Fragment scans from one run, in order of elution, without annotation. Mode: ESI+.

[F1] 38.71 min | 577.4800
101.0710:5 191.1044:6 325.2153:12 327.1750:7 507.3656:49 508.3683:21 533.4570:8 575.4125:11 575.5019:7 577.4802:100

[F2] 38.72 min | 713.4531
73.0284:3 89.0598:3 90.9770:4 103.0755:3 117.0903:3 389.2506:3 577.4802:100 578.4837:39 579.4862:11 651.4297:3

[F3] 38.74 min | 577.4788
83.0862:10 195.1003:16 301.2115:20 325.2132:19 326.2156:18 507.3668:71 508.3660:41 575.3513:10 575.4144:37 577.4809:100

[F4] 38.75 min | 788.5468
81.0310:66 99.0804:60 115.0756:61 117.0911:100 433.2769:51 447.2931:54 549.3602:49 607.4017:67 665.4440:61 723.4857:50

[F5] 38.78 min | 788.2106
81.0309:65 99.0806:70 103.0755:54 115.0750:51 117.0909:100 505.3357:48 549.3604:58 563.3772:46 607.4017:55 665.4435:55

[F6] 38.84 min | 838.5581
81.0310:41 99.0805:56 101.0594:41 103.0755:53 115.0752:57 117.0911:77 549.3610:48 607.4022:43 665.4431:43 838.5604:100

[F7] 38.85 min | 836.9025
81.0311:55 99.0802:71 103.0756:82 115.0753:67 117.0913:100 491.3170:61 549.3616:50 607.4021:68 651.4291:48 709.4691:56

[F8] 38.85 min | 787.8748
81.0311:50 99.0806:57 103.0754:49 115.0752:48 117.0910:100 447.2927:46 491.3182:48 549.3627:46 607.4026:55 665.4446:46

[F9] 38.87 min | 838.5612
81.0310:47 99.0804:60 103.0756:80 115.0757:57 117.0910:99 175.1327:47 491.3185:52 651.4282:52 665.4448:49 838.5626:100

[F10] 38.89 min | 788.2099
59.0491:39 81.0311:63 99.0805:53 103.0752:49 115.0752:56 117.0912:100 491.3186:43 549.3608:47 607.4022:56 665.4445:56

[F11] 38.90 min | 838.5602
81.0312:45 99.0805:63 101.0600:42 103.0754:47 115.0754:64 117.0910:92 549.3604:51 651.4278:46 709.4712:41 838.5621:100

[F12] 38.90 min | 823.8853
81.0311:41 87.0438:38 97.0644:38 99.0807:60 101.0593:36 103.0758:42 115.0755:75 117.0912:100 491.3202:44 549.3618:49

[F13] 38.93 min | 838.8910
81.0311:54 99.0806:76 103.0754:73 115.0757:68 117.0910:87 491.3192:53 549.3610:53 607.4028:53 709.4706:54 838.8967:100

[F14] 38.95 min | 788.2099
81.0309:52 99.0805:55 103.0755:54 115.0752:46 117.0911:100 491.3191:41 549.3602:50 607.4026:54 665.4443:45 723.4872:41

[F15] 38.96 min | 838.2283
81.0311:50 99.0808:70 103.0752:56 115.0756:72 117.0912:91 549.3618:56 607.4031:54 651.4292:55 665.4453:52 838.2275:100

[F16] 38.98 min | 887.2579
99.0803:68 101.0598:46 103.0754:88 115.0756:77 117.0914:88 179.1165:50 321.0612:100 433.2776:42 593.3864:44 709.4691:52

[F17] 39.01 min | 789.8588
81.0311:28 99.0804:28 103.0755:28 117.0908:45 491.3184:24 549.3607:22 563.3762:20 607.4039:23 665.4448:26 789.8640:100

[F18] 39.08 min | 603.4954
73.0288:33 81.0308:57 87.0442:32 103.0755:26 117.0904:51 331.2082:29 389.2552:35 447.2949:35 535.3973:88 603.4971:100

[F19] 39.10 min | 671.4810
81.0312:2 90.9768:10 117.0911:2 447.2942:3 511.3755:4 549.3608:2 603.4965:100 604.4992:45 605.5036:11 606.5088:3

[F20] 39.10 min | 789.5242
99.0808:29 101.0598:27 103.0754:37 115.0753:36 117.0910:60 549.3622:31 607.4037:28 665.4457:33 723.4844:27 789.5303:100

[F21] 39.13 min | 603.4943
73.0298:11 81.0307:12 87.0443:13 103.0764:17 117.0921:20 471.3439:16 521.3838:18 533.4528:13 535.3975:26 603.4952:100

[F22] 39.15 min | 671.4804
81.0312:2 90.9765:11 511.3769:3 603.4955:100 604.4992:38 605.5035:10 606.5107:2 607.4050:2

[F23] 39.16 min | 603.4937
59.0486:21 81.0306:30 89.0592:17 101.0972:15 217.0820:34 233.1750:16 375.2368:18 389.2544:15 535.3990:19 603.4967:100

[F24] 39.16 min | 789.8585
99.0804:19 103.0752:20 115.0755:18 117.0910:29 447.2921:19 491.3184:18 549.3610:18 607.4024:22 665.4457:17 789.8637:100

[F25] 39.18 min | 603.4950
117.0913:17 233.1723:10 331.2112:10 477.3066:9 491.3173:16 505.3346:11 521.3791:11 535.3956:12 549.3602:12 603.4953:100

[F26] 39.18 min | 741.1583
81.0311:8 99.0805:9 117.0909:10 389.2516:8 505.3345:7 563.3757:7 603.4958:100 604.4987:52 605.5027:11 741.1672:18

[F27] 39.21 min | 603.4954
73.0279:19 81.0308:17 87.0438:14 117.0910:21 251.1249:20 491.3204:14 521.3828:15 536.4020:18 563.3784:13 603.4952:100

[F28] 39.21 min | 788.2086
81.0312:67 99.0804:62 103.0753:64 115.0755:49 117.0909:100 491.3185:48 549.3608:57 607.4017:53 665.4449:49 723.4850:52

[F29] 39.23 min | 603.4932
73.0283:13 81.0314:14 87.0439:11 103.0756:11 117.0908:21 217.0806:24 389.2554:11 447.2911:10 521.3802:22 603.4952:100

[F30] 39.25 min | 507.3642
71.0867:2 89.0590:2 101.0730:2 195.0997:5 226.9511:2 251.1244:2 505.2987:2 505.3380:4 505.4554:2 507.3657:100

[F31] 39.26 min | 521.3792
182.0192:4 195.1006:6 214.8894:87 215.8884:8 216.8853:9 217.8838:3 268.2978:3 518.3698:6 519.3597:5 521.3810:100

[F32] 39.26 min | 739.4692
59.0490:8 81.0311:11 99.0806:7 117.0911:13 447.2927:7 563.3761:7 603.4958:100 604.4996:42 605.5042:11 621.4187:7

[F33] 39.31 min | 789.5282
81.0312:29 99.0804:30 103.0754:31 115.0756:26 117.0910:48 491.3188:21 549.3610:25 665.4443:24 723.4866:21 789.5305:100

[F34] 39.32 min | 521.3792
90.9775:3 147.0629:3 214.8891:70 216.8850:12 281.0470:4 299.0612:5 389.2094:4 519.3135:6 519.3895:4 521.3819:100

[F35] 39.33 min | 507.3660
88.0765:3 185.9790:2 195.1000:3 196.1044:3 233.1101:2 240.2657:2 313.2721:2 380.2940:2 505.3381:4 507.3663:100

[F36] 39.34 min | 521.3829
195.0992:7 214.8897:100 216.8867:15 281.0486:8 299.0621:22 344.9761:6 415.0337:6 519.3124:7 519.3719:8 521.3812:83

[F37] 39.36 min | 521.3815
73.0466:6 149.0452:6 214.8909:87 216.8869:11 281.0555:7 282.0545:5 299.0628:38 300.0642:11 301.0598:7 521.3814:100

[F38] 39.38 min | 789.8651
81.0313:24 99.0803:20 103.0754:19 115.0756:23 117.0910:35 549.3632:15 607.4042:19 665.4444:20 723.4862:16 789.8644:100

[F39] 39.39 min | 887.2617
99.0806:74 101.0595:54 103.0757:72 115.0755:72 117.0911:100 321.0617:72 593.3868:53 607.4033:50 665.4451:54 709.4716:57

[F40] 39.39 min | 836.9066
81.0310:55 99.0808:68 103.0752:69 115.0754:69 117.0914:100 549.3620:46 607.4031:49 651.4278:65 665.4443:50 709.4697:47

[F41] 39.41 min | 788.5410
59.0492:77 81.0311:79 99.0803:70 103.0756:87 115.0751:62 117.0909:100 447.2936:67 491.3192:65 607.4020:70 665.4431:71

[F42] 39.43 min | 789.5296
81.0309:25 99.0806:29 101.0601:22 103.0754:28 115.0756:27 117.0910:42 447.2922:19 607.4036:19 621.4186:19 789.5301:100

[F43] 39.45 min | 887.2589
99.0805:77 103.0754:95 115.0756:84 117.0909:100 161.1169:54 321.0618:85 535.3445:51 593.3865:59 607.4034:63 709.4728:71

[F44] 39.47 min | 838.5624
99.0805:48 103.0756:34 115.0755:33 117.0912:54 491.3198:35 549.3614:43 607.4031:38 651.4293:39 665.4447:32 838.5623:100

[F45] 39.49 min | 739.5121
81.0314:10 99.0805:10 117.0912:11 186.1247:7 389.2514:7 447.2939:9 603.4966:100 604.4990:42 605.5070:14 607.4026:7

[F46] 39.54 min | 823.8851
99.0805:82 103.0757:60 115.0758:77 117.0910:100 233.1758:54 549.3616:60 593.3875:54 607.4044:58 665.4439:64 823.8862:50

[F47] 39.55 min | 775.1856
81.0309:65 99.0806:66 103.0757:47 115.0756:59 117.0913:100 447.2929:53 491.3189:46 505.3369:51 549.3617:59 775.1881:48

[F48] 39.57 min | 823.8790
99.0802:74 101.0597:55 103.0756:58 115.0757:70 117.0910:100 447.2938:42 491.3185:51 549.3622:46 665.4438:52 709.4701:47

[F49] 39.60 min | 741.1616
81.0310:16 87.0441:12 117.0908:23 186.1241:14 447.2931:13 505.3354:13 603.4965:100 604.4993:45 605.5090:24 741.1663:45

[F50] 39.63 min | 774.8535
59.0490:53 81.0313:73 99.0806:76 103.0756:53 115.0750:57 117.0911:100 433.2776:50 447.2929:77 607.4056:50 665.4430:57

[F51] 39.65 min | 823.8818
99.0807:58 101.0595:52 103.0754:55 115.0757:80 117.0909:100 433.2769:51 491.3178:50 549.3621:60 607.4031:72 665.4428:54

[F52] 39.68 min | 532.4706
90.9770:12 133.0861:5 158.9641:5 195.0996:14 214.8898:5 226.9488:6 276.2257:7 503.3999:8 530.4711:8 532.4694:100

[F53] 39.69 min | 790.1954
59.0491:19 81.0310:27 99.0804:22 103.0752:21 117.0909:36 447.2926:17 491.3194:18 665.4456:16 723.4865:16 790.1990:100

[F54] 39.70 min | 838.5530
81.0309:32 99.0805:42 101.0597:29 103.0755:34 115.0758:32 117.0910:56 491.3184:27 665.4449:28 709.4703:29 838.5619:100

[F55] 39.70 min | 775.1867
59.0489:49 81.0312:76 99.0805:100 115.0750:76 117.0909:94 233.1757:61 433.2771:61 549.3599:62 607.4031:50 641.5107:54

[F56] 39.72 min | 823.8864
81.0306:42 99.0804:66 101.0596:42 103.0755:61 115.0756:61 117.0913:100 433.2764:41 607.4033:44 651.4301:40 665.4433:44

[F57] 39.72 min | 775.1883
81.0310:70 99.0804:76 103.0754:76 115.0752:65 117.0910:100 491.3195:64 505.3352:60 549.3602:57 607.4025:63 641.5108:58

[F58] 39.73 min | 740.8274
81.0313:21 99.0803:15 117.0909:26 389.2515:18 447.2921:19 505.3339:16 603.4958:100 604.5002:45 605.5092:17 740.8314:50

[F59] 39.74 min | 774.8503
81.0312:86 99.0806:76 103.0754:77 115.0753:59 117.0910:100 447.2938:65 505.3341:72 549.3607:70 723.4863:59 774.8530:64

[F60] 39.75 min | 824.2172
81.0308:55 99.0803:83 101.0598:57 103.0755:76 115.0751:76 117.0910:100 186.1241:51 549.3609:69 607.4028:60 665.4438:65

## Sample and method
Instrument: maXis
Sample: run type: blank
Project: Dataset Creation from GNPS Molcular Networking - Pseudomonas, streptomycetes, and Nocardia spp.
